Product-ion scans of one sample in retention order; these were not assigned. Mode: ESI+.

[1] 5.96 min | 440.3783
105.0671 Th, 6 | 125.9295 Th, 5 | 133.0861 Th, 25 | 177.1126 Th, 23 | 185.1882 Th, 7 | 199.1205 Th, 5 | 229.2170 Th, 17 | 233.2001 Th, 5 | 236.2033 Th, 5 | 239.1467 Th, 8 | 241.0589 Th, 6 | 259.0388 Th, 5 | 259.0676 Th, 5 | 265.1622 Th, 8 | 267.2139 Th, 5 | 273.2420 Th, 8 | 274.2536 Th, 5 | 283.1757 Th, 22 | 284.1810 Th, 7 | 299.2073 Th, 5 | 337.1355 Th, 8 | 355.1526 Th, 11 | 379.3004 Th, 6 | 395.2861 Th, 5 | 416.1888 Th, 6 | 423.3316 Th, 100 | 424.3344 Th, 20 | 438.2628 Th, 5

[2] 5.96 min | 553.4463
94.0766 Th, 12 | 102.0706 Th, 13 | 143.1080 Th, 11 | 155.1067 Th, 12 | 237.1270 Th, 11 | 336.2397 Th, 12 | 350.2311 Th, 11 | 380.2594 Th, 19 | 388.3167 Th, 11 | 404.3379 Th, 11 | 412.9425 Th, 11 | 416.3228 Th, 15 | 425.2993 Th, 13 | 430.3589 Th, 11 | 432.3725 Th, 12 | 520.4252 Th, 17 | 538.5363 Th, 11 | 539.2863 Th, 11 | 539.3682 Th, 11 | 544.3235 Th, 11 | 544.9049 Th, 70 | 545.4067 Th, 100 | 545.9101 Th, 18 | 547.4125 Th, 17 | 550.3575 Th, 11 | 550.6595 Th, 11 | 550.6968 Th, 17 | 551.3555 Th, 44

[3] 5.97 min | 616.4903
125.0964 Th, 38 | 133.0869 Th, 51 | 177.1111 Th, 38 | 184.0756 Th, 29 | 221.1386 Th, 55 | 230.2132 Th, 27 | 255.8233 Th, 27 | 265.1667 Th, 44 | 271.2296 Th, 25 | 273.2448 Th, 25 | 282.7070 Th, 25 | 303.1613 Th, 70 | 304.1511 Th, 25 | 307.1867 Th, 25 | 315.1794 Th, 26 | 320.1865 Th, 25 | 329.1529 Th, 25 | 399.2390 Th, 29 | 449.3450 Th, 32 | 459.2845 Th, 29 | 495.6504 Th, 32 | 597.3538 Th, 31 | 598.3541 Th, 33 | 599.4325 Th, 100 | 600.4360 Th, 27 | 604.9382 Th, 25 | 606.4164 Th, 27 | 611.4500 Th, 50

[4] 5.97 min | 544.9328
125.0008 Th, 12 | 195.1733 Th, 15 | 213.1162 Th, 19 | 229.1345 Th, 12 | 233.1863 Th, 21 | 345.1966 Th, 12 | 371.2391 Th, 20 | 403.7984 Th, 15 | 423.3295 Th, 15 | 467.3402 Th, 19 | 478.3643 Th, 12 | 479.1866 Th, 12 | 489.3466 Th, 15 | 503.3463 Th, 12 | 507.9645 Th, 13 | 509.0181 Th, 15 | 510.0054 Th, 17 | 512.1025 Th, 12 | 514.5007 Th, 13 | 515.3578 Th, 13 | 519.5076 Th, 12 | 525.3630 Th, 45 | 527.3223 Th, 22 | 534.4379 Th, 12 | 536.3516 Th, 12 | 539.3798 Th, 12 | 542.3906 Th, 100 | 543.3865 Th, 21

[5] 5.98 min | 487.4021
125.0986 Th, 10 | 179.1405 Th, 10 | 213.1046 Th, 10 | 216.0431 Th, 10 | 233.1910 Th, 10 | 249.1890 Th, 10 | 292.2155 Th, 16 | 308.2190 Th, 10 | 322.3474 Th, 10 | 358.1446 Th, 10 | 381.8015 Th, 11 | 433.2261 Th, 10 | 434.8349 Th, 10 | 451.3091 Th, 13 | 467.3569 Th, 22 | 469.3676 Th, 16 | 472.3434 Th, 10 | 477.0103 Th, 10 | 478.8673 Th, 100 | 479.3649 Th, 93 | 479.7786 Th, 10 | 479.8699 Th, 14 | 481.2603 Th, 10 | 484.1039 Th, 10 | 484.3842 Th, 28 | 484.8478 Th, 12 | 485.3562 Th, 25 | 485.3906 Th, 38

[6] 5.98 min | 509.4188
107.0881 Th, 17 | 111.1061 Th, 16 | 131.0836 Th, 19 | 193.1648 Th, 20 | 223.1703 Th, 18 | 227.1615 Th, 18 | 250.9937 Th, 20 | 259.1763 Th, 18 | 336.1294 Th, 18 | 338.2870 Th, 19 | 367.1668 Th, 17 | 367.2887 Th, 17 | 380.2647 Th, 32 | 416.3512 Th, 18 | 417.7966 Th, 17 | 425.8283 Th, 17 | 443.3134 Th, 18 | 486.8593 Th, 18 | 489.2882 Th, 18 | 500.8768 Th, 100 | 501.3784 Th, 85 | 501.8829 Th, 31 | 502.0446 Th, 24 | 502.3968 Th, 18 | 506.3014 Th, 22 | 506.3995 Th, 20 | 507.3338 Th, 44 | 507.7046 Th, 21

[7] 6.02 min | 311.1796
91.0535 Th, 9 | 103.0491 Th, 9 | 105.0755 Th, 9 | 106.0680 Th, 8 | 107.0470 Th, 8 | 113.0975 Th, 9 | 115.0546 Th, 11 | 125.0975 Th, 8 | 133.1036 Th, 9 | 134.9449 Th, 9 | 135.0436 Th, 100 | 135.1205 Th, 8 | 136.0488 Th, 17 | 139.1552 Th, 8 | 149.0256 Th, 10 | 149.0632 Th, 8 | 149.1360 Th, 8 | 155.1042 Th, 8 | 161.0952 Th, 50 | 162.1003 Th, 8 | 189.1270 Th, 11 | 207.2050 Th, 8 | 213.0653 Th, 10 | 264.2517 Th, 9 | 272.8725 Th, 9 | 273.1830 Th, 10 | 274.2569 Th, 9 | 279.2289 Th, 9

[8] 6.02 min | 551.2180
105.0326 Th, 27 | 112.1144 Th, 8 | 121.0646 Th, 11 | 133.0823 Th, 7 | 149.0600 Th, 100 | 150.0621 Th, 24 | 167.1167 Th, 7 | 193.0852 Th, 35 | 199.1598 Th, 9 | 213.0843 Th, 9 | 217.1462 Th, 7 | 227.1346 Th, 8 | 243.1532 Th, 8 | 249.7983 Th, 10 | 263.2088 Th, 7 | 274.1713 Th, 7 | 338.2725 Th, 7 | 340.2682 Th, 8 | 517.9066 Th, 7 | 519.3091 Th, 8 | 522.8928 Th, 9 | 523.4003 Th, 13 | 527.2097 Th, 8 | 537.9828 Th, 13 | 540.9705 Th, 9 | 544.9082 Th, 20 | 548.5043 Th, 7 | 549.3348 Th, 11

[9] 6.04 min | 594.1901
95.0839 Th, 7 | 133.0925 Th, 7 | 149.0246 Th, 26 | 150.0264 Th, 9 | 160.1335 Th, 7 | 162.1019 Th, 8 | 175.0370 Th, 7 | 190.1481 Th, 8 | 193.0493 Th, 30 | 219.0697 Th, 7 | 266.7460 Th, 8 | 269.0760 Th, 8 | 293.7471 Th, 9 | 341.0666 Th, 11 | 385.0941 Th, 27 | 386.0981 Th, 10 | 387.1108 Th, 7 | 454.3231 Th, 7 | 561.5787 Th, 8 | 576.3507 Th, 7 | 577.1318 Th, 100 | 578.1380 Th, 49 | 579.1414 Th, 10 | 588.9259 Th, 16 | 589.9359 Th, 8 | 590.8891 Th, 8 | 591.3629 Th, 9 | 591.4485 Th, 8

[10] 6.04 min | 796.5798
121.0667 Th, 36 | 131.0815 Th, 42 | 149.0929 Th, 35 | 159.1187 Th, 35 | 163.0754 Th, 36 | 163.1134 Th, 38 | 190.1317 Th, 45 | 221.1351 Th, 56 | 233.1902 Th, 95 | 245.1475 Th, 36 | 262.1550 Th, 42 | 265.1619 Th, 38 | 277.2153 Th, 35 | 295.2483 Th, 44 | 331.2048 Th, 38 | 353.2176 Th, 36 | 362.2422 Th, 36 | 365.1922 Th, 36 | 411.2432 Th, 35 | 433.2657 Th, 45 | 455.3450 Th, 35 | 458.1706 Th, 36 | 532.2292 Th, 47 | 593.3564 Th, 40 | 687.4161 Th, 44 | 730.8781 Th, 44 | 779.5132 Th, 100 | 792.9211 Th, 38

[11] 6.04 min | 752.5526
105.0691 Th, 29 | 117.0683 Th, 29 | 121.0658 Th, 29 | 126.0611 Th, 35 | 163.1490 Th, 29 | 181.0883 Th, 34 | 193.0570 Th, 29 | 193.1033 Th, 35 | 205.1181 Th, 31 | 233.1903 Th, 38 | 243.1571 Th, 35 | 255.2312 Th, 37 | 258.1307 Th, 31 | 273.1089 Th, 31 | 277.2314 Th, 32 | 297.2604 Th, 31 | 305.1550 Th, 31 | 313.1425 Th, 31 | 365.1349 Th, 38 | 373.7062 Th, 34 | 623.3801 Th, 40 | 630.4238 Th, 31 | 732.3085 Th, 32 | 733.4040 Th, 32 | 735.4920 Th, 100 | 736.4874 Th, 40 | 737.4869 Th, 31 | 744.5181 Th, 46

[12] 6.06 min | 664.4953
105.0365 Th, 5 | 109.0991 Th, 5 | 149.1384 Th, 6 | 158.0897 Th, 6 | 184.0763 Th, 5 | 211.1269 Th, 4 | 221.1411 Th, 4 | 221.1636 Th, 4 | 233.1937 Th, 12 | 245.0697 Th, 4 | 275.2091 Th, 4 | 277.2096 Th, 7 | 283.2019 Th, 5 | 303.2227 Th, 5 | 308.3097 Th, 4 | 321.2405 Th, 4 | 365.1350 Th, 100 | 366.1375 Th, 37 | 367.1422 Th, 11 | 398.7126 Th, 5 | 421.2253 Th, 4 | 427.3024 Th, 5 | 524.1099 Th, 5 | 597.3343 Th, 4 | 647.4407 Th, 22 | 648.4359 Th, 6 | 659.4437 Th, 4 | 662.3979 Th, 4

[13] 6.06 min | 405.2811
105.0331 Th, 34 | 125.0030 Th, 25 | 163.0756 Th, 100 | 164.0855 Th, 26 | 165.0497 Th, 23 | 237.1882 Th, 18 | 273.1652 Th, 15 | 283.2621 Th, 24 | 344.1519 Th, 22 | 351.2475 Th, 19 | 361.2251 Th, 21 | 365.1328 Th, 67 | 366.1462 Th, 17 | 389.1241 Th, 18 | 389.2574 Th, 18

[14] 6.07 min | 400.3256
95.0451 Th, 4 | 101.0587 Th, 3 | 103.0531 Th, 4 | 105.0334 Th, 6 | 121.0670 Th, 12 | 133.0869 Th, 6 | 147.0866 Th, 5 | 147.1204 Th, 3 | 163.0744 Th, 19 | 165.0915 Th, 8 | 166.0979 Th, 4 | 177.1138 Th, 4 | 186.1042 Th, 3 | 189.1269 Th, 3 | 226.2133 Th, 4 | 227.1325 Th, 4 | 233.2001 Th, 4 | 253.1401 Th, 7 | 271.1543 Th, 100 | 272.1542 Th, 16 | 273.1616 Th, 5 | 283.2625 Th, 6 | 301.1948 Th, 4 | 382.2405 Th, 4 | 383.2774 Th, 16 | 383.3375 Th, 3 | 384.2817 Th, 12 | 384.3241 Th, 4

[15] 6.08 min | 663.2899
94.0727 Th, 7 | 148.1083 Th, 7 | 154.1005 Th, 7 | 188.0567 Th, 6 | 191.0677 Th, 7 | 199.1513 Th, 6 | 210.1170 Th, 6 | 233.2010 Th, 7 | 235.1350 Th, 7 | 285.1760 Th, 6 | 291.1957 Th, 6 | 294.3028 Th, 6 | 306.2117 Th, 6 | 309.2812 Th, 6 | 315.2146 Th, 7 | 323.1674 Th, 7 | 325.0609 Th, 6 | 330.2250 Th, 6 | 354.3096 Th, 8 | 364.1405 Th, 7 | 365.1351 Th, 100 | 366.1381 Th, 42 | 594.4272 Th, 7 | 605.4228 Th, 8 | 633.3875 Th, 7 | 641.4286 Th, 7 | 647.4321 Th, 7 | 658.9384 Th, 7

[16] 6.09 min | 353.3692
105.0336 Th, 98 | 111.0945 Th, 38 | 112.0984 Th, 63 | 125.1075 Th, 38 | 133.0828 Th, 37 | 141.1014 Th, 37 | 149.0316 Th, 48 | 153.1370 Th, 42 | 163.0739 Th, 100 | 183.1530 Th, 54 | 185.0235 Th, 40 | 194.9705 Th, 42 | 211.1788 Th, 38 | 253.0104 Th, 37 | 254.2262 Th, 38 | 263.0668 Th, 37 | 272.1437 Th, 46 | 281.2613 Th, 37 | 309.3210 Th, 85 | 313.1803 Th, 71 | 314.1841 Th, 35 | 315.1847 Th, 35 | 331.1870 Th, 50 | 336.3297 Th, 38 | 351.2172 Th, 31

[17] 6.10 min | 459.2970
93.0687 Th, 5 | 105.0334 Th, 10 | 106.0364 Th, 5 | 107.0495 Th, 16 | 109.0972 Th, 4 | 135.0798 Th, 29 | 152.0637 Th, 4 | 163.0776 Th, 10 | 173.0966 Th, 20 | 176.1268 Th, 5 | 187.0111 Th, 5 | 191.1066 Th, 100 | 192.1095 Th, 15 | 235.1346 Th, 7 | 253.1416 Th, 7 | 285.2430 Th, 5 | 309.2067 Th, 21 | 310.0497 Th, 8 | 310.2065 Th, 6 | 316.0039 Th, 8 | 318.7578 Th, 5 | 323.1630 Th, 14 | 324.1661 Th, 6 | 334.0089 Th, 6 | 338.0474 Th, 6 | 414.0754 Th, 8 | 415.0686 Th, 5 | 417.3739 Th, 5

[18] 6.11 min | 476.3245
95.0490 Th, 7 | 107.0510 Th, 10 | 121.1061 Th, 4 | 132.1030 Th, 5 | 135.0806 Th, 13 | 136.0819 Th, 4 | 143.0613 Th, 4 | 147.0818 Th, 5 | 173.0954 Th, 11 | 183.1138 Th, 4 | 191.1072 Th, 100 | 192.1097 Th, 17 | 206.1645 Th, 4 | 227.1996 Th, 5 | 235.1349 Th, 4 | 253.1421 Th, 9 | 277.1453 Th, 6 | 278.1500 Th, 5 | 309.2070 Th, 23 | 310.2077 Th, 8 | 323.1637 Th, 14 | 377.2929 Th, 4 | 387.1499 Th, 5 | 405.1552 Th, 4 | 411.1706 Th, 4 | 450.2471 Th, 4 | 457.2764 Th, 6 | 474.3070 Th, 4

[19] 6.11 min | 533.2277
105.0328 Th, 16 | 121.1017 Th, 10 | 163.0776 Th, 12 | 164.0722 Th, 6 | 182.1600 Th, 7 | 195.1260 Th, 6 | 229.1133 Th, 6 | 245.0728 Th, 6 | 287.1838 Th, 8 | 295.0775 Th, 6 | 301.1064 Th, 11 | 316.1012 Th, 8 | 317.1413 Th, 7 | 362.1264 Th, 100 | 363.1285 Th, 12 | 381.0941 Th, 13 | 387.2438 Th, 8 | 399.1118 Th, 19 | 400.1198 Th, 10 | 473.6578 Th, 8 | 480.3098 Th, 7 | 503.1349 Th, 28 | 504.1414 Th, 6 | 513.2971 Th, 7 | 522.0137 Th, 6 | 530.8403 Th, 7 | 531.2480 Th, 8 | 531.3627 Th, 14

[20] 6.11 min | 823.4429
117.0729 Th, 8 | 149.1020 Th, 8 | 165.0847 Th, 8 | 201.1088 Th, 11 | 237.0075 Th, 9 | 239.1518 Th, 8 | 245.1350 Th, 8 | 255.2384 Th, 8 | 287.1636 Th, 9 | 309.2822 Th, 18 | 327.0353 Th, 9 | 353.9578 Th, 8 | 365.1333 Th, 31 | 366.1396 Th, 28 | 419.2689 Th, 8 | 424.2215 Th, 8 | 450.1880 Th, 8 | 481.2551 Th, 100 | 481.3300 Th, 11 | 482.2595 Th, 18 | 482.4560 Th, 9 | 498.5669 Th, 8 | 609.5094 Th, 8 | 629.6104 Th, 9 | 646.2260 Th, 16 | 785.1695 Th, 10 | 804.5396 Th, 11 | 809.0189 Th, 8

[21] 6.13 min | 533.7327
105.0335 Th, 13 | 106.0382 Th, 6 | 163.0750 Th, 8 | 164.0788 Th, 2 | 164.1053 Th, 2 | 179.0034 Th, 3 | 197.0155 Th, 3 | 199.2271 Th, 2 | 215.0244 Th, 3 | 277.0703 Th, 3 | 295.0823 Th, 3 | 296.0887 Th, 5 | 301.0371 Th, 2 | 319.0465 Th, 7 | 362.1279 Th, 100 | 363.1329 Th, 14 | 364.1226 Th, 5 | 365.1431 Th, 4 | 370.0935 Th, 3 | 381.1023 Th, 7 | 382.0994 Th, 3 | 399.1133 Th, 15 | 400.1083 Th, 6 | 503.1329 Th, 15 | 504.1426 Th, 4 | 521.1438 Th, 3 | 522.1498 Th, 3 | 531.3613 Th, 2

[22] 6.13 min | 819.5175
117.0880 Th, 2 | 126.0656 Th, 1 | 145.1257 Th, 2 | 146.9802 Th, 11 | 147.9874 Th, 1 | 156.0763 Th, 1 | 163.0763 Th, 2 | 197.2118 Th, 1 | 203.0403 Th, 2 | 204.0405 Th, 2 | 221.0533 Th, 7 | 221.1400 Th, 2 | 263.0800 Th, 1 | 321.1442 Th, 6 | 322.1424 Th, 2 | 378.2746 Th, 2 | 381.6656 Th, 2 | 399.2462 Th, 4 | 400.2504 Th, 6 | 401.2580 Th, 3 | 420.3322 Th, 1 | 421.2330 Th, 100 | 422.2357 Th, 27 | 423.2355 Th, 6 | 480.2534 Th, 1 | 482.2597 Th, 3 | 483.2043 Th, 1 | 782.5314 Th, 1

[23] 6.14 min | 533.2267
105.0327 Th, 15 | 139.1129 Th, 2 | 149.0583 Th, 2 | 163.0756 Th, 12 | 164.0824 Th, 5 | 177.1080 Th, 4 | 197.0108 Th, 3 | 209.0646 Th, 4 | 215.1381 Th, 2 | 228.1394 Th, 2 | 237.0811 Th, 2 | 249.0949 Th, 2 | 317.0989 Th, 3 | 319.0517 Th, 2 | 343.2453 Th, 2 | 362.0569 Th, 3 | 362.1277 Th, 100 | 363.1295 Th, 14 | 364.1254 Th, 4 | 381.1034 Th, 3 | 382.1074 Th, 3 | 399.1108 Th, 12 | 400.1220 Th, 8 | 401.1208 Th, 3 | 499.2599 Th, 3 | 503.1403 Th, 14 | 521.1450 Th, 6 | 522.1530 Th, 2

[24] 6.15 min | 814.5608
98.9849 Th, 10 | 105.0304 Th, 3 | 133.0861 Th, 6 | 146.9812 Th, 4 | 199.0721 Th, 10 | 221.0532 Th, 8 | 227.1225 Th, 4 | 229.1495 Th, 4 | 272.0160 Th, 4 | 300.1572 Th, 6 | 316.1084 Th, 4 | 321.1468 Th, 4 | 337.1033 Th, 4 | 399.2512 Th, 93 | 399.3344 Th, 4 | 400.2517 Th, 17 | 401.2588 Th, 4 | 421.2334 Th, 100 | 422.2346 Th, 5 | 471.1473 Th, 5 | 481.7402 Th, 4 | 484.0733 Th, 4 | 535.3436 Th, 4 | 636.2278 Th, 4 | 639.2403 Th, 4 | 811.5291 Th, 8 | 812.5444 Th, 5 | 812.6304 Th, 4

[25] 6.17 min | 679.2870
111.0831 Th, 5 | 133.0809 Th, 6 | 145.0849 Th, 6 | 173.1352 Th, 5 | 177.1105 Th, 8 | 279.1680 Th, 6 | 284.3289 Th, 11 | 290.2581 Th, 5 | 298.2073 Th, 6 | 327.1648 Th, 6 | 337.1026 Th, 43 | 338.1064 Th, 8 | 362.2498 Th, 6 | 365.1365 Th, 100 | 366.1407 Th, 20 | 372.1628 Th, 7 | 385.2746 Th, 6 | 511.4026 Th, 5 | 535.7806 Th, 5 | 583.8640 Th, 5 | 589.4210 Th, 7 | 622.7499 Th, 7 | 627.4223 Th, 5 | 632.6872 Th, 5 | 637.8687 Th, 7 | 661.5233 Th, 6 | 677.3771 Th, 8 | 677.4205 Th, 9

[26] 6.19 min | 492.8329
110.0337 Th, 7 | 111.0445 Th, 6 | 121.0646 Th, 7 | 125.0631 Th, 6 | 133.0858 Th, 10 | 195.0289 Th, 6 | 213.1307 Th, 6 | 227.1999 Th, 100 | 227.2436 Th, 6 | 228.2034 Th, 24 | 229.2118 Th, 7 | 277.0990 Th, 6 | 281.2514 Th, 6 | 366.7707 Th, 8 | 393.2136 Th, 6 | 401.1499 Th, 7 | 419.3179 Th, 7 | 463.7411 Th, 8 | 472.3348 Th, 11 | 481.8144 Th, 49 | 482.3222 Th, 16 | 482.8179 Th, 9 | 484.2957 Th, 21 | 484.7950 Th, 24 | 487.3683 Th, 7 | 490.3284 Th, 25 | 490.6965 Th, 7 | 491.3114 Th, 10

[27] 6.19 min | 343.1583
93.0669 Th, 4 | 105.0334 Th, 48 | 106.0376 Th, 4 | 115.0596 Th, 4 | 129.0520 Th, 4 | 163.0755 Th, 100 | 164.0776 Th, 14 | 187.1420 Th, 3 | 201.1512 Th, 4 | 225.1792 Th, 5 | 268.1670 Th, 4 | 283.2287 Th, 4 | 300.0470 Th, 4 | 309.2390 Th, 3 | 319.6673 Th, 5 | 324.3225 Th, 5 | 325.3216 Th, 3 | 326.3451 Th, 3 | 327.3483 Th, 4 | 340.3538 Th, 7 | 341.2077 Th, 3 | 341.2766 Th, 4 | 341.3584 Th, 8

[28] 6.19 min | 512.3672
99.0423 Th, 17 | 133.0840 Th, 13 | 137.1339 Th, 10 | 209.1456 Th, 10 | 227.1995 Th, 100 | 228.2030 Th, 29 | 245.1413 Th, 11 | 257.2467 Th, 11 | 260.1150 Th, 11 | 340.7268 Th, 10 | 348.7072 Th, 10 | 350.0414 Th, 10 | 356.3184 Th, 10 | 362.1364 Th, 10 | 492.0760 Th, 10 | 492.2921 Th, 10 | 495.3080 Th, 12 | 497.9990 Th, 12 | 503.8262 Th, 35 | 504.0468 Th, 10 | 504.3300 Th, 29 | 504.8291 Th, 15 | 506.3038 Th, 23 | 506.8087 Th, 18 | 507.3138 Th, 11 | 508.3916 Th, 11 | 509.3481 Th, 14 | 509.8796 Th, 13

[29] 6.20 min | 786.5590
131.0799 Th, 5 | 134.0894 Th, 5 | 135.0766 Th, 4 | 157.0864 Th, 4 | 163.1288 Th, 5 | 195.1234 Th, 4 | 204.1598 Th, 4 | 227.1991 Th, 100 | 228.2064 Th, 15 | 245.1383 Th, 4 | 259.1284 Th, 5 | 272.0816 Th, 4 | 287.1469 Th, 5 | 308.2086 Th, 5 | 331.1760 Th, 5 | 413.2820 Th, 5 | 451.2773 Th, 6 | 452.2238 Th, 4 | 457.1840 Th, 4 | 495.3370 Th, 4 | 591.2841 Th, 8 | 605.9417 Th, 5 | 607.8616 Th, 6 | 691.4831 Th, 5 | 710.3897 Th, 6 | 712.8878 Th, 5 | 769.4882 Th, 29 | 770.5062 Th, 12

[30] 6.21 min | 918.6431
227.2004 Th, 29 | 228.9159 Th, 10 | 229.9232 Th, 11 | 238.9557 Th, 15 | 247.9303 Th, 19 | 250.9114 Th, 21 | 319.9328 Th, 18 | 320.9172 Th, 14 | 321.9292 Th, 35 | 341.9344 Th, 23 | 342.9222 Th, 12 | 431.9463 Th, 12 | 433.9439 Th, 29 | 451.9550 Th, 11 | 453.9480 Th, 37 | 454.9320 Th, 18 | 523.9551 Th, 9 | 543.9594 Th, 24 | 545.9572 Th, 22 | 563.9685 Th, 19 | 565.9611 Th, 50 | 655.9740 Th, 15 | 657.9761 Th, 13 | 675.9860 Th, 11 | 677.9777 Th, 92 | 678.9749 Th, 16 | 789.9919 Th, 100 | 790.9929 Th, 14

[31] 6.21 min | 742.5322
99.0491 Th, 9 | 101.0568 Th, 7 | 123.1208 Th, 7 | 137.0641 Th, 7 | 143.1042 Th, 8 | 207.1449 Th, 7 | 214.0547 Th, 7 | 227.2021 Th, 100 | 228.2063 Th, 24 | 233.1759 Th, 8 | 251.1765 Th, 7 | 267.1522 Th, 7 | 317.2193 Th, 7 | 324.3695 Th, 7 | 364.1938 Th, 9 | 399.1773 Th, 7 | 432.2113 Th, 7 | 441.1060 Th, 7 | 470.3278 Th, 9 | 488.6816 Th, 12 | 530.3276 Th, 8 | 534.1989 Th, 8 | 550.8882 Th, 7 | 553.8320 Th, 8 | 607.3813 Th, 7 | 656.4759 Th, 7 | 725.4624 Th, 21 | 726.4729 Th, 26

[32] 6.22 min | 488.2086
91.0533 Th, 53 | 93.0650 Th, 18 | 133.0888 Th, 19 | 149.0230 Th, 27 | 174.0731 Th, 22 | 177.1019 Th, 23 | 217.0539 Th, 67 | 221.0826 Th, 24 | 235.0626 Th, 56 | 240.0813 Th, 24 | 253.0748 Th, 73 | 261.0468 Th, 50 | 271.0875 Th, 50 | 279.0544 Th, 68 | 280.0623 Th, 26 | 283.1886 Th, 19 | 297.0645 Th, 100 | 309.6903 Th, 19 | 313.0406 Th, 31 | 313.2754 Th, 22 | 406.2511 Th, 19 | 406.7602 Th, 23 | 408.3134 Th, 21 | 471.3359 Th, 26 | 480.3057 Th, 22 | 482.0283 Th, 21 | 485.8596 Th, 21 | 486.4076 Th, 20

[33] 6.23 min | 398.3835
105.0691 Th, 20 | 124.0801 Th, 15 | 145.0179 Th, 19 | 151.0968 Th, 13 | 177.1133 Th, 15 | 197.0108 Th, 16 | 221.1193 Th, 16 | 229.1255 Th, 16 | 229.1977 Th, 17 | 253.0818 Th, 16 | 271.1515 Th, 16 | 279.0505 Th, 16 | 297.0602 Th, 25 | 299.1620 Th, 22 | 309.2787 Th, 100 | 310.2829 Th, 19 | 310.6952 Th, 16 | 319.2816 Th, 16 | 337.1446 Th, 17 | 379.3320 Th, 16 | 382.3772 Th, 13 | 396.3801 Th, 13 | 396.7896 Th, 14

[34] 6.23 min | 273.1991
104.0709 Th, 18 | 115.0546 Th, 30 | 116.0555 Th, 19 | 123.1193 Th, 20 | 129.0672 Th, 30 | 142.0813 Th, 15 | 153.0647 Th, 22 | 155.0646 Th, 17 | 155.0810 Th, 18 | 157.1013 Th, 20 | 167.0862 Th, 27 | 168.0930 Th, 30 | 169.1002 Th, 16 | 170.0673 Th, 16 | 172.1217 Th, 19 | 180.0891 Th, 20 | 182.1085 Th, 25 | 183.1179 Th, 38 | 195.0789 Th, 16 | 197.1339 Th, 82 | 198.1358 Th, 62 | 199.1373 Th, 16 | 210.1032 Th, 55 | 212.1508 Th, 17 | 218.7576 Th, 17 | 225.1267 Th, 90 | 255.1741 Th, 100 | 256.1778 Th, 28

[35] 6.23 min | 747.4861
147.0505 Th, 26 | 149.0244 Th, 31 | 183.1004 Th, 26 | 227.1256 Th, 24 | 262.2614 Th, 26 | 297.2363 Th, 55 | 313.1391 Th, 25 | 335.1460 Th, 28 | 354.2161 Th, 39 | 357.0619 Th, 24 | 369.1276 Th, 30 | 377.1903 Th, 100 | 377.2429 Th, 25 | 396.2829 Th, 25 | 415.2404 Th, 36 | 417.2259 Th, 27 | 446.2653 Th, 24 | 490.1682 Th, 26 | 550.3004 Th, 24 | 599.2894 Th, 30 | 667.3979 Th, 30 | 693.4606 Th, 28 | 711.4572 Th, 34 | 722.5175 Th, 28 | 741.0126 Th, 26 | 744.5219 Th, 38 | 745.4331 Th, 34 | 745.5046 Th, 36

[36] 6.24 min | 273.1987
111.1124 Th, 10 | 117.0712 Th, 10 | 119.0170 Th, 8 | 128.0600 Th, 10 | 129.0690 Th, 17 | 130.0794 Th, 11 | 152.0613 Th, 8 | 155.1041 Th, 8 | 167.0859 Th, 8 | 168.1179 Th, 10 | 182.9766 Th, 8 | 195.0760 Th, 8 | 197.0972 Th, 9 | 197.1331 Th, 26 | 198.1341 Th, 7 | 210.1031 Th, 19 | 212.1570 Th, 12 | 217.1949 Th, 6 | 225.1259 Th, 18 | 226.1290 Th, 18 | 227.1928 Th, 11 | 228.1483 Th, 9 | 235.2051 Th, 8 | 255.1741 Th, 100 | 256.1801 Th, 18 | 257.1892 Th, 11 | 271.1607 Th, 8 | 271.3224 Th, 6

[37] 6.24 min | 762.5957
131.0517 Th, 41 | 131.0676 Th, 63 | 133.0845 Th, 69 | 175.0054 Th, 41 | 177.1118 Th, 67 | 217.0084 Th, 46 | 243.2305 Th, 63 | 272.1667 Th, 50 | 287.2664 Th, 41 | 288.2630 Th, 41 | 297.2382 Th, 94 | 298.2379 Th, 43 | 307.1727 Th, 43 | 332.2176 Th, 69 | 347.1829 Th, 50 | 377.1930 Th, 43 | 402.7880 Th, 54 | 411.1746 Th, 57 | 447.7363 Th, 43 | 603.8241 Th, 43 | 605.8141 Th, 44 | 667.4065 Th, 94 | 709.4570 Th, 63 | 745.5297 Th, 100 | 752.2357 Th, 48 | 759.5056 Th, 46 | 760.4741 Th, 74 | 760.9548 Th, 48

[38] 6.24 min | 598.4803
135.0788 Th, 32 | 177.1088 Th, 36 | 210.1170 Th, 37 | 232.1295 Th, 32 | 242.2486 Th, 33 | 286.2656 Th, 42 | 291.2004 Th, 42 | 293.2225 Th, 30 | 313.1394 Th, 30 | 333.6988 Th, 30 | 335.1262 Th, 51 | 402.2127 Th, 34 | 431.6863 Th, 33 | 440.6716 Th, 32 | 488.7956 Th, 30 | 578.3427 Th, 30 | 578.4479 Th, 30 | 587.3712 Th, 33 | 589.4256 Th, 32 | 589.9405 Th, 100 | 590.0485 Th, 30 | 590.4432 Th, 67 | 590.7972 Th, 33 | 590.9402 Th, 42 | 594.0345 Th, 30 | 595.1787 Th, 37 | 595.9065 Th, 30 | 596.3912 Th, 49

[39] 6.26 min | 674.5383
97.1003 Th, 6 | 105.0319 Th, 11 | 133.0831 Th, 8 | 145.0610 Th, 6 | 159.1137 Th, 9 | 175.1092 Th, 6 | 177.1118 Th, 11 | 221.1409 Th, 12 | 227.1974 Th, 6 | 244.2332 Th, 8 | 255.2385 Th, 8 | 287.2569 Th, 8 | 317.2829 Th, 7 | 324.3610 Th, 9 | 335.1273 Th, 15 | 336.1310 Th, 7 | 343.1458 Th, 8 | 365.1349 Th, 100 | 366.1389 Th, 22 | 394.1839 Th, 6 | 397.2501 Th, 11 | 441.2729 Th, 6 | 503.3130 Th, 8 | 655.3857 Th, 7 | 657.4777 Th, 54 | 658.4800 Th, 27 | 670.8677 Th, 7 | 672.4262 Th, 8

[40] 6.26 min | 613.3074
133.0844 Th, 23 | 175.0923 Th, 7 | 177.1087 Th, 10 | 178.1095 Th, 6 | 208.1533 Th, 6 | 221.1372 Th, 7 | 255.2330 Th, 6 | 265.1638 Th, 10 | 272.7460 Th, 5 | 287.2524 Th, 15 | 294.7600 Th, 7 | 301.1400 Th, 28 | 303.7752 Th, 6 | 316.7726 Th, 7 | 324.3617 Th, 7 | 335.1274 Th, 100 | 336.1301 Th, 19 | 337.1049 Th, 26 | 338.2943 Th, 6 | 338.7879 Th, 9 | 382.8123 Th, 7 | 401.2095 Th, 8 | 446.3896 Th, 6 | 457.8728 Th, 6 | 544.4950 Th, 7 | 567.9228 Th, 6 | 595.4422 Th, 7 | 611.3743 Th, 10

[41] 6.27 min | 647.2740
145.1041 Th, 6 | 145.1232 Th, 6 | 177.1238 Th, 6 | 198.1145 Th, 6 | 304.2631 Th, 7 | 325.1791 Th, 6 | 331.1795 Th, 7 | 331.2374 Th, 7 | 335.1248 Th, 100 | 336.1291 Th, 24 | 337.1051 Th, 33 | 337.2284 Th, 7 | 353.2251 Th, 6 | 365.1339 Th, 12 | 366.1363 Th, 12 | 367.1372 Th, 8 | 408.7231 Th, 7 | 419.1523 Th, 6 | 468.3033 Th, 7 | 626.5511 Th, 6 | 637.3666 Th, 7 | 639.3986 Th, 8 | 643.4753 Th, 6 | 644.4079 Th, 7 | 644.4949 Th, 23 | 644.9553 Th, 52 | 645.3934 Th, 14 | 645.4572 Th, 63

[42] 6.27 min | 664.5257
113.0615 Th, 55 | 125.0919 Th, 53 | 133.0852 Th, 47 | 149.0972 Th, 42 | 161.1339 Th, 47 | 255.2353 Th, 66 | 327.1827 Th, 47 | 337.1043 Th, 49 | 344.2663 Th, 43 | 351.0962 Th, 58 | 352.0938 Th, 62 | 352.2020 Th, 43 | 365.1353 Th, 79 | 368.2685 Th, 47 | 368.3889 Th, 47 | 421.7518 Th, 87 | 430.3915 Th, 51 | 481.2777 Th, 42 | 512.3427 Th, 42 | 518.8524 Th, 43 | 623.4247 Th, 49 | 645.4393 Th, 57 | 655.9892 Th, 100 | 656.4805 Th, 70 | 661.3737 Th, 55 | 662.3973 Th, 49 | 662.4758 Th, 62 | 662.9586 Th, 58

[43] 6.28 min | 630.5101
117.0897 Th, 9 | 133.0858 Th, 53 | 134.0933 Th, 9 | 175.0979 Th, 10 | 177.1137 Th, 34 | 199.2054 Th, 12 | 221.1382 Th, 19 | 222.1447 Th, 7 | 243.2309 Th, 30 | 265.1646 Th, 11 | 266.1726 Th, 9 | 283.1768 Th, 9 | 287.2577 Th, 19 | 309.1910 Th, 19 | 319.2258 Th, 7 | 331.2774 Th, 8 | 335.1266 Th, 19 | 375.3109 Th, 13 | 419.3425 Th, 7 | 441.2684 Th, 11 | 459.2812 Th, 28 | 460.2792 Th, 7 | 471.8987 Th, 7 | 504.4265 Th, 6 | 608.9191 Th, 10 | 613.4512 Th, 100 | 614.4544 Th, 28 | 615.4586 Th, 14

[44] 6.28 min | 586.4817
109.0890 Th, 4 | 133.0860 Th, 25 | 177.1107 Th, 12 | 201.1569 Th, 4 | 221.1415 Th, 12 | 239.1518 Th, 4 | 243.2303 Th, 8 | 243.2866 Th, 4 | 265.1638 Th, 11 | 266.1718 Th, 6 | 287.2583 Th, 20 | 309.1927 Th, 12 | 316.7824 Th, 6 | 324.3645 Th, 6 | 340.6939 Th, 4 | 360.8042 Th, 7 | 382.8189 Th, 6 | 415.2543 Th, 17 | 416.3757 Th, 4 | 435.3377 Th, 4 | 437.3561 Th, 7 | 481.3747 Th, 4 | 482.3661 Th, 5 | 546.4177 Th, 4 | 569.4263 Th, 100 | 570.4329 Th, 29 | 571.4332 Th, 15 | 584.4361 Th, 5

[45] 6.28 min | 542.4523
114.0935 Th, 5 | 117.0922 Th, 7 | 133.0858 Th, 27 | 155.1785 Th, 6 | 177.1085 Th, 8 | 199.2050 Th, 5 | 221.1389 Th, 10 | 243.2319 Th, 25 | 244.2324 Th, 5 | 259.7433 Th, 5 | 265.1654 Th, 14 | 283.1721 Th, 7 | 287.2552 Th, 16 | 302.7739 Th, 5 | 327.2006 Th, 7 | 346.7166 Th, 5 | 360.3266 Th, 5 | 368.3832 Th, 5 | 371.2259 Th, 21 | 372.2324 Th, 9 | 419.3412 Th, 6 | 437.3485 Th, 7 | 464.3011 Th, 7 | 509.3862 Th, 6 | 521.0107 Th, 5 | 525.3979 Th, 100 | 526.4016 Th, 36 | 527.4111 Th, 10

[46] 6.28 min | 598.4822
169.1353 Th, 17 | 171.1138 Th, 18 | 301.1408 Th, 41 | 305.1969 Th, 17 | 311.6970 Th, 23 | 333.7047 Th, 17 | 334.2179 Th, 35 | 368.3888 Th, 26 | 374.3254 Th, 33 | 383.3222 Th, 17 | 416.3753 Th, 19 | 432.3876 Th, 25 | 444.4037 Th, 20 | 486.4122 Th, 17 | 500.4782 Th, 22 | 512.3378 Th, 17 | 544.4894 Th, 19 | 588.5137 Th, 19 | 589.9420 Th, 100 | 590.4451 Th, 81 | 590.9465 Th, 80 | 594.3937 Th, 18

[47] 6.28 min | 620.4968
131.0746 Th, 28 | 133.0890 Th, 44 | 213.1152 Th, 31 | 226.1230 Th, 28 | 243.1502 Th, 28 | 251.0380 Th, 28 | 294.2280 Th, 28 | 307.2252 Th, 29 | 344.3121 Th, 32 | 348.1396 Th, 28 | 368.3877 Th, 43 | 374.3332 Th, 29 | 380.2804 Th, 26 | 430.3829 Th, 31 | 444.3985 Th, 32 | 456.3784 Th, 29 | 461.3682 Th, 28 | 499.8619 Th, 29 | 562.0079 Th, 28 | 576.1650 Th, 31 | 588.3309 Th, 31 | 611.9522 Th, 100 | 612.4586 Th, 43 | 612.9484 Th, 37 | 617.2854 Th, 43 | 617.3807 Th, 74 | 618.2958 Th, 34 | 618.4100 Th, 39

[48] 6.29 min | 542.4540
133.0860 Th, 20 | 155.1787 Th, 4 | 177.1116 Th, 12 | 199.2063 Th, 7 | 221.1359 Th, 9 | 243.2319 Th, 12 | 244.2341 Th, 5 | 265.1633 Th, 7 | 283.1766 Th, 5 | 287.2582 Th, 13 | 288.2589 Th, 3 | 303.7701 Th, 4 | 316.7735 Th, 3 | 317.2690 Th, 3 | 338.8000 Th, 3 | 339.2893 Th, 3 | 360.8027 Th, 5 | 371.2283 Th, 12 | 372.2364 Th, 3 | 394.3332 Th, 3 | 416.3703 Th, 3 | 423.2169 Th, 4 | 437.3394 Th, 4 | 481.3727 Th, 4 | 525.4000 Th, 100 | 526.4041 Th, 23 | 527.4064 Th, 5 | 528.3945 Th, 4

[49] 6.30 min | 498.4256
133.0859 Th, 24 | 149.0390 Th, 2 | 155.1798 Th, 4 | 176.1252 Th, 2 | 177.1124 Th, 15 | 179.1156 Th, 2 | 199.2047 Th, 6 | 205.1476 Th, 2 | 221.1366 Th, 10 | 239.1490 Th, 2 | 243.2302 Th, 14 | 244.2329 Th, 3 | 283.1827 Th, 2 | 287.2570 Th, 21 | 288.2614 Th, 4 | 309.1897 Th, 2 | 327.2025 Th, 27 | 328.2043 Th, 3 | 349.2952 Th, 3 | 393.3225 Th, 4 | 394.3185 Th, 2 | 437.3417 Th, 3 | 438.3502 Th, 3 | 455.1526 Th, 2 | 481.3734 Th, 100 | 482.3770 Th, 33 | 483.3789 Th, 5 | 484.3786 Th, 3

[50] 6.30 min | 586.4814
131.0709 Th, 9 | 133.0866 Th, 23 | 134.0925 Th, 7 | 161.1189 Th, 9 | 167.0423 Th, 7 | 177.1103 Th, 38 | 198.1427 Th, 7 | 221.1370 Th, 15 | 239.1503 Th, 7 | 243.2306 Th, 20 | 272.7511 Th, 8 | 288.2700 Th, 8 | 300.1884 Th, 8 | 307.2192 Th, 9 | 315.7658 Th, 8 | 322.3426 Th, 7 | 324.2229 Th, 9 | 325.7784 Th, 8 | 331.2876 Th, 7 | 338.7884 Th, 7 | 415.2534 Th, 30 | 416.2555 Th, 9 | 525.3908 Th, 10 | 526.3977 Th, 8 | 569.4275 Th, 100 | 570.4294 Th, 40 | 571.4322 Th, 10 | 583.4302 Th, 8

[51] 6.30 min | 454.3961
119.0834 Th, 3 | 133.0863 Th, 17 | 134.0902 Th, 3 | 155.1777 Th, 4 | 177.1116 Th, 19 | 178.1151 Th, 6 | 196.1217 Th, 2 | 197.1309 Th, 2 | 199.2079 Th, 4 | 200.2061 Th, 2 | 221.1411 Th, 4 | 222.1420 Th, 2 | 239.1481 Th, 2 | 243.2321 Th, 12 | 244.2364 Th, 3 | 265.1662 Th, 4 | 283.1746 Th, 21 | 284.1765 Th, 2 | 287.2569 Th, 7 | 288.2606 Th, 4 | 333.1473 Th, 2 | 349.3028 Th, 3 | 371.1608 Th, 4 | 393.3226 Th, 5 | 437.3476 Th, 100 | 437.4913 Th, 3 | 438.3513 Th, 23 | 439.3483 Th, 7

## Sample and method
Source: Homo sapiens
Instrument: maXis
This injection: material: skin swab
Project: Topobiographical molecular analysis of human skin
